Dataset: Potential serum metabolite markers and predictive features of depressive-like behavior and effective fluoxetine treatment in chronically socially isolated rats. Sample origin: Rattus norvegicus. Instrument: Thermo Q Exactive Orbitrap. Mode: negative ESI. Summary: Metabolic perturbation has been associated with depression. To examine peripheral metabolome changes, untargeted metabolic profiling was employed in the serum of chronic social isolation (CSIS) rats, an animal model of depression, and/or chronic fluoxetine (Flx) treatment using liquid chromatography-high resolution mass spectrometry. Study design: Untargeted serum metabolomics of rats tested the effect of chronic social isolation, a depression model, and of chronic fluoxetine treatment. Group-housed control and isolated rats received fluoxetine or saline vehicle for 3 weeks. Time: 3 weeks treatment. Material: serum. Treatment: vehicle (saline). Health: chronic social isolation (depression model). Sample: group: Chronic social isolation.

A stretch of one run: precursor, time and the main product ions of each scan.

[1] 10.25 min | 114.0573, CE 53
114.0574:100 86.0334:5 91.9731:3 92.0789:3 66.0350:2

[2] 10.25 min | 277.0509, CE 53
59.0137:100 71.0140:54 89.0256:41 127.9275:33 210.8606:31 51.0013:28 91.9757:28

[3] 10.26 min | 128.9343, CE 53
84.9437:100 96.1033:34 67.0188:34 53.0757:28

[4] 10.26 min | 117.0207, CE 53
99.9270:100 73.0296:91 117.0206:45 59.0137:30 71.0503:29 71.0137:26

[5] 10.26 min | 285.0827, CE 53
89.7782:100 150.2073:98 270.4768:97 57.3111:93 105.0208:90 68.0755:89 78.4363:89 73.0516:84 50.8733:80

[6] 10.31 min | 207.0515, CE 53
87.0093:100 91.9756:80 161.0464:67 140.2104:59 67.2307:46 135.8079:44

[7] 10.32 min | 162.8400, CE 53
162.8403:100 91.9750:5 107.8669:4 70.0831:4

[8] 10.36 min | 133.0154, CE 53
115.0051:100 71.0140:67 133.0156:34 72.9935:24 89.0254:5

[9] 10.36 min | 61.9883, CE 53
61.9883:100

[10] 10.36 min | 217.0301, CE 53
113.4021:100 215.0171:97 79.4888:86 107.4295:76 54.5654:76 77.1472:70 50.0500:69 73.5453:69 67.0300:69

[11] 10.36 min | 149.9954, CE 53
149.9952:100 106.0059:88 68.2908:60 74.4561:59 64.7234:52 81.7343:52 73.4549:51 53.8132:46

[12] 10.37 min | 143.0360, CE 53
71.0140:100 91.9743:98 134.8546:86 102.2266:70 88.3110:65 60.7953:65 63.7705:64

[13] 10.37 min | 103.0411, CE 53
59.0137:100 103.0411:100 73.0297:63 57.0343:50 85.1188:28

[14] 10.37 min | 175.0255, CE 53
87.0095:100 139.1206:37 147.0546:34 115.1481:30 106.0766:29 51.9561:25 50.9761:23

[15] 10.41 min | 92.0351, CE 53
92.0352:100 71.4490:6 58.7728:4 70.1578:4 53.6279:4 56.3898:4 54.7124:4

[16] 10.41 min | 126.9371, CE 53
82.9463:100 52.7114:21 91.5267:21 66.5984:19 90.3625:17 74.7012:15

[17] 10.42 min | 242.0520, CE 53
61.9883:100 102.4434:16 63.4769:16 58.0698:14 56.7389:13

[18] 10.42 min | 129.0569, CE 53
84.9435:100 101.7995:54 58.2508:52 69.7412:48 50.5167:41

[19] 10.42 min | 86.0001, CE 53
86.0001:100 67.2915:18 62.3389:17 53.2643:16 65.8294:16

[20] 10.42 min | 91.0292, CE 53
91.0290:100 86.3194:18 76.4393:17

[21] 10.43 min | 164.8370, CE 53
164.8370:100 76.0796:13 60.8886:13 79.9830:12

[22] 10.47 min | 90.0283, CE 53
90.0286:100 55.8178:4 87.1730:4 50.9225:4 51.1831:3

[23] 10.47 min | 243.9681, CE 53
74.2424:100 202.2957:90 182.5527:89 101.5268:89 84.8931:88 83.1623:81 66.9768:78 103.7162:75 56.7881:72

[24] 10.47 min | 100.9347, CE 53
73.0298:100 59.0137:92 71.0137:62 84.1041:39 84.9520:34 58.0059:34 96.0031:31 56.9293:26

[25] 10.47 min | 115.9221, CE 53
114.0646:100 58.2057:86

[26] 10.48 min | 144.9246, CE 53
69.5285:100 67.6326:89 58.2355:81 57.6857:73

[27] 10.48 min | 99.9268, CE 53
60.2521:100 67.6646:97 58.8687:92 53.3934:87

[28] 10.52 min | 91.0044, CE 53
50.6585:100 57.2862:94

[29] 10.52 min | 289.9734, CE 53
224.4549:100 119.8270:98 236.3054:98 102.7414:90 105.0256:86 103.7690:86 53.4996:83 67.2537:77 55.7171:76 51.2721:70 50.7922:63

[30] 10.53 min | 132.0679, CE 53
132.0680:100 82.9316:35 121.9294:31 59.9821:29 56.0061:27

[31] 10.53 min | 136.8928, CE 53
93.0355:100 127.1400:27 77.0133:21 131.9678:19 57.0502:15

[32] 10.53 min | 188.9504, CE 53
147.1776:100 113.0185:89 163.1925:87 60.1310:86 71.5640:79 56.6849:76 55.4817:73

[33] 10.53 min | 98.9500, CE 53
98.9500:100 82.9549:29 71.0142:17 73.9717:11

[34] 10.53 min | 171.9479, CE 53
122.0602:100 149.6849:96 162.9216:93 138.6711:89 81.3821:87 81.2578:83

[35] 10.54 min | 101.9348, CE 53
96.2772:100 69.3187:86 81.5999:82 61.6202:67

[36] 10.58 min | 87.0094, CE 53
87.0094:100 54.6321:11 84.4587:10 56.8101:9

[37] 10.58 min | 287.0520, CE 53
111.0215:100 123.8948:8 70.2271:8 57.4620:8 56.9555:7 52.1018:7 54.1491:6

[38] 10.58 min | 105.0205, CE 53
105.0203:100 72.9932:36 75.0089:23 59.0137:22 63.9734:12

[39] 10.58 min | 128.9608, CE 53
84.9435:100 82.3327:41 124.2334:39 68.8027:35 109.5277:35 69.7374:35 71.1143:34 77.2054:34 56.2818:33 50.0249:30

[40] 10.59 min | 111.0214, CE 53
111.0212:100 91.9777:27 62.7602:26 86.7906:25 60.2874:23 72.7359:22 86.2434:22 55.0882:21 67.6730:21 54.4756:19 57.7626:19

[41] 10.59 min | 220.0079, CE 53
135.0312:100 61.9882:68 75.0091:67 158.1595:18 195.8594:18 186.1954:18 83.0192:14

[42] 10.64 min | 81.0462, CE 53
81.0463:100 60.9762:5 79.0307:4

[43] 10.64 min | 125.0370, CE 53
81.0462:100 83.0896:11 91.9727:11 73.0044:11

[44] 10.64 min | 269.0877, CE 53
89.0251:100 158.6943:11 117.1710:10 142.3174:10 134.3442:9 51.4625:9 63.6154:9

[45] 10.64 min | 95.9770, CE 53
95.9770:100 79.9578:72 68.0143:12 50.0034:6

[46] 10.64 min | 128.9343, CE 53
84.9436:100 91.9752:80

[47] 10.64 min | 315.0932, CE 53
91.9732:100 94.0379:83 53.0458:73 51.0581:70

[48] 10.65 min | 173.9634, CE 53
61.9882:100 143.4167:63 158.4669:55 135.3197:54 171.0452:53 66.2113:44

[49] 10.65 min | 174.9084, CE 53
94.5918:100 91.9756:81 146.9628:70 76.4828:65 57.3404:56

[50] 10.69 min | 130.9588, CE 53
85.0668:100 99.1297:87 111.8943:78 112.8508:71 121.1160:70

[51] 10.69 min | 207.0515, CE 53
77.8837:100 173.9561:96 148.0469:89 79.8724:85
